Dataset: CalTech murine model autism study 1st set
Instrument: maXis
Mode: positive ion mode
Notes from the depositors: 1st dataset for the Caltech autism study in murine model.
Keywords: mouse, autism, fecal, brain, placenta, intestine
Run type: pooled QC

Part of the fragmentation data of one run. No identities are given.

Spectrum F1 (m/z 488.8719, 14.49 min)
#m/z;Relative
487.3193;56
486.3662;20
440.0088;9
422.9571;8
422.8825;18
420.8873;29
420.7914;8
374.8968;7
362.9207;12
354.8899;12
352.8963;30
352.7985;13
351.1205;10
318.9953;7
317.8413;7
310.8350;6
294.9521;6
288.9373;8
242.8499;14
240.9191;11
238.9779;8
230.9925;8
226.9490;100
216.9197;88
211.0940;9
198.8584;8
184.8852;7
170.0272;7
161.0188;8
158.9624;16
150.9323;7
144.9164;8
122.9828;7
108.1359;10
90.9799;19
80.9470;63

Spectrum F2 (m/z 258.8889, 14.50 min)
#m/z;Relative
257.1407;8
216.9223;9
210.1530;8
201.0883;5
194.9588;7
191.9000;6
190.8942;5
190.0189;11
182.8913;5
174.0685;7
173.0763;5
158.0747;7
151.0099;7
135.0031;5
111.0159;9
91.1069;5
90.9759;100

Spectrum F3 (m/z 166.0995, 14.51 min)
#m/z;Relative
166.0963;100
148.0863;12
126.0378;9
125.0837;26
124.0846;67
123.0607;13
83.0592;8
82.9426;9
81.0409;6
80.9487;26

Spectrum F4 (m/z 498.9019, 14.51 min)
#m/z;Relative
497.3851;6
467.2635;7
430.9863;9
430.9122;16
430.3210;5
386.1109;7
373.0080;7
362.9977;6
362.9255;38
361.8553;5
338.8692;5
334.8340;6
327.8719;5
317.9843;7
312.9525;6
301.8457;6
294.9381;10
279.8196;8
270.8685;8
262.8720;5
261.0576;6
246.9556;6
227.9411;7
226.9526;100
218.9077;6
216.9244;10
196.8635;7
190.9057;9
184.8901;5
175.9566;7
163.0005;6
160.0346;7
158.9658;64
107.9604;5
90.9765;29
82.9437;7

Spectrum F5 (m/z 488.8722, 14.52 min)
#m/z;Relative
487.3260;39
426.0526;8
422.8821;7
420.8856;8
420.7964;9
363.0034;6
356.9364;7
354.7173;7
352.9001;25
352.8539;15
352.7705;8
322.8066;8
302.8273;7
299.1074;8
288.9378;8
284.9076;12
284.8137;7
258.8950;7
243.9425;7
242.8474;10
226.9503;100
218.9141;13
216.9207;59
190.9151;7
184.8905;21
177.0165;7
167.0100;7
158.9686;16
156.9892;9
150.9386;7
148.9338;10
148.0042;6
101.0651;11
90.9779;40
82.9443;7
80.9439;6

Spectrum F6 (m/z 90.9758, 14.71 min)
#m/z;Relative
90.9755;36
89.0021;31
88.5058;25
88.0031;100

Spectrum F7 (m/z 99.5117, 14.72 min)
#m/z;Relative
98.0060;15
97.0089;100
92.9472;4
88.9990;9
88.0340;5
88.0051;58
83.9981;13
82.9952;4
78.9990;11
77.9880;5
74.9370;5

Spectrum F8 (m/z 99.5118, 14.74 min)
#m/z;Relative
98.0081;9
97.0093;100
96.9780;5
96.0114;9
93.0021;7
88.0044;64
87.0038;8
78.9985;23

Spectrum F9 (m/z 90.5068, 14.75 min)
#m/z;Relative
89.0041;18
88.0033;100
87.0030;40
81.0486;6
79.0702;4
79.0211;10
78.9982;36

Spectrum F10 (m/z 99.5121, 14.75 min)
#m/z;Relative
98.0072;24
97.0093;100
96.0075;4
88.0036;55
87.0058;12
78.9981;8
77.9982;5

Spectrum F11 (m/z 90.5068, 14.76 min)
#m/z;Relative
89.0014;8
88.0043;100
87.0038;19
79.0165;5
78.9979;15

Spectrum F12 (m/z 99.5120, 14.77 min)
#m/z;Relative
98.0070;13
97.0094;100
96.0096;12
88.0038;74
87.0035;10
78.9992;6

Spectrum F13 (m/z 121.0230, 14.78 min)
#m/z;Relative
121.0204;34
119.0141;28
118.9677;38
118.0214;100
116.9744;47
115.9567;40
114.9775;38
114.9482;19
113.9632;33
112.9620;23
111.9658;62
111.0201;29
110.9987;23
110.0137;35
109.0156;89
106.9356;24
101.9578;26
101.0083;23
98.0073;28
97.9478;28
97.0311;43
97.0067;29
96.9347;17
78.9299;47

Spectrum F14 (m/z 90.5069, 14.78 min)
#m/z;Relative
89.0030;5
88.0039;76
87.0041;100
78.9980;10
77.9986;7

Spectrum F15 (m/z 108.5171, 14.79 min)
#m/z;Relative
100.0091;7
99.0121;7
98.9446;5
98.1258;4
98.0130;100
97.9524;6
97.0075;18
96.1175;6
96.0093;63
95.0313;11
95.0113;35
94.8668;4
90.9474;6
89.0011;6
88.9506;4
87.0033;94
86.0063;66
77.9982;12
77.1052;8
77.0013;12

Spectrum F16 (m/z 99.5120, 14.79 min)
#m/z;Relative
98.0070;9
97.0092;100
96.0091;26
89.0005;8
88.0039;52
87.0037;37
78.9988;7
77.9983;4

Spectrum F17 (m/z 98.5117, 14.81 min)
#m/z;Relative
97.0093;38
96.0088;57
88.0053;21
87.0033;100
77.9990;25

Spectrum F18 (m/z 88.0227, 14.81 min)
#m/z;Relative
86.0048;100
77.9991;19

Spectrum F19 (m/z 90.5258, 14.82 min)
#m/z;Relative
88.0232;18
88.0035;24
87.0036;100
79.0172;10
77.9981;9

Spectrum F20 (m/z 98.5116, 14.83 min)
#m/z;Relative
97.0084;18
96.0091;57
95.0123;9
90.9458;5
88.0066;9
87.0036;100
77.9983;19
77.0009;5

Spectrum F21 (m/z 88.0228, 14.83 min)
#m/z;Relative
86.0053;100
77.9941;14
76.9997;10

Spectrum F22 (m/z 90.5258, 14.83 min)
#m/z;Relative
88.0234;14
88.0044;6
87.0037;100
79.0177;7
77.9978;10

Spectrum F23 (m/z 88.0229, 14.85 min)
#m/z;Relative
86.0057;100
85.0084;5
77.9986;31
77.0010;7

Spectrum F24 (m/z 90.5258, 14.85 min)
#m/z;Relative
88.0229;10
88.0055;5
87.0038;100
79.0178;5
77.9989;11

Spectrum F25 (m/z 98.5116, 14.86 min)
#m/z;Relative
97.0084;4
96.0090;62
90.9472;4
87.0038;100
86.0060;5
82.9957;4
77.9982;12

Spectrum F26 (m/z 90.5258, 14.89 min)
#m/z;Relative
88.0226;4
87.0037;100
77.9981;8

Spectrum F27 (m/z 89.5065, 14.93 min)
#m/z;Relative
87.0038;100
86.0057;4
77.9985;9

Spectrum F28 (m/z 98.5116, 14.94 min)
#m/z;Relative
96.0090;75
95.0109;4
87.0037;100
86.0053;5
77.9977;13

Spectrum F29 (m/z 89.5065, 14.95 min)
#m/z;Relative
87.0038;100
86.0062;7
77.9984;8

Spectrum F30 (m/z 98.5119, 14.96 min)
#m/z;Relative
96.0093;39
90.9472;5
87.0039;100
86.0061;6
77.9987;11

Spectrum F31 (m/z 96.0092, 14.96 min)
#m/z;Relative
96.0093;47
94.0632;6
90.9478;22
87.0044;100
86.0065;53
78.0000;5
77.0009;7

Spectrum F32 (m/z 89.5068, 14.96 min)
#m/z;Relative
88.0036;5
87.0040;100
86.0058;6
77.9985;13

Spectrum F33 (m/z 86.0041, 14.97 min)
#m/z;Relative
86.0076;37
81.9361;18
78.0003;100
77.0012;20

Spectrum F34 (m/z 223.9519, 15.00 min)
#m/z;Relative
200.9982;10
194.0006;5
185.0220;5
184.9669;11
182.9852;22
181.9565;10
179.9829;7
177.9763;8
174.9227;5
165.9660;5
163.0383;5
160.9708;8
159.9680;86
157.9696;9
154.9407;6
152.9538;5
148.9897;5
146.9805;5
143.9591;15
142.9605;11
141.9584;100
139.9621;14
136.9505;9
133.9885;6
128.9414;5
120.0498;6
118.9417;13
116.9695;9
114.9656;6
113.9627;33
111.9696;7
101.9505;6
97.9688;42
84.9615;6
77.0398;5
74.9547;7

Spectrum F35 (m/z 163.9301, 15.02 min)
#m/z;Relative
159.0095;10
157.9768;13
151.9760;13
143.9974;10
143.8673;5
142.9793;10
141.9650;15
136.9528;13
132.9799;11
131.9655;13
118.9868;8
117.9777;25
116.9672;23
104.0198;15
102.9673;9
99.9487;17
97.9681;22
84.9598;100
79.9500;12
